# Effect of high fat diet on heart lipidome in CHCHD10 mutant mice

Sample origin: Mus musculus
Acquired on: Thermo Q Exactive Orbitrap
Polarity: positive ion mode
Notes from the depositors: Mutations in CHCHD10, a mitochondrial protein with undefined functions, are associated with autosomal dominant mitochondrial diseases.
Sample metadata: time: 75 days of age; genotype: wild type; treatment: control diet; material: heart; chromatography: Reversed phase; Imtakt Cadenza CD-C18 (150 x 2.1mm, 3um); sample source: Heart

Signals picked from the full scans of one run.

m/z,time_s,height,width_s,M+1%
730.5293,381,7.1e5,6,35
629.3138,381,5.4e5,8,-
509.3016,381,5.1e5,9,-
786.5995,381,4.2e5,3,-
635.4521,381,3.9e5,6,-
677.4602,381,3.7e5,8,-
997.6207,382,2.8e6,6,57
313.2730,382,1.3e6,8,24
929.5586,382,1.1e6,6,45
286.3098,382,8.8e5,8,-
971.6054,382,7.1e5,7,58
1019.6035,382,5.5e5,8,46
606.3064,382,3.1e5,7,-
907.5765,383,1.7e6,7,50
436.2812,383,1.6e6,7,20
492.2481,383,1.0e6,8,30
598.3853,383,9.7e5,7,-
386.3623,383,5.4e5,7,-
514.2302,383,4.0e5,5,-
480.1571,383,3.2e5,6,-
498.2558,384,1.2e6,8,29
621.3317,384,6.6e5,10,29
472.4012,384,4.8e5,6,-
512.4150,385,1.0e6,9,24
686.5034,385,7.4e5,8,-
372.2891,385,4.5e5,7,-
497.4019,385,3.9e5,9,-
392.3127,388,3.2e6,9,22
415.3885,388,2.0e6,9,28
940.6358,388,1.1e6,6,50
564.3652,388,1.1e6,15,40
962.6174,388,6.7e5,8,46
666.4326,388,6.5e5,8,39
535.3169,388,5.2e5,7,24
412.3775,388,5.1e5,9,38
414.3684,388,5.1e5,8,-
622.4067,388,4.2e5,12,-
309.3257,388,4.2e5,8,27
538.3494,389,3.9e6,8,27
478.3886,389,2.8e6,9,33
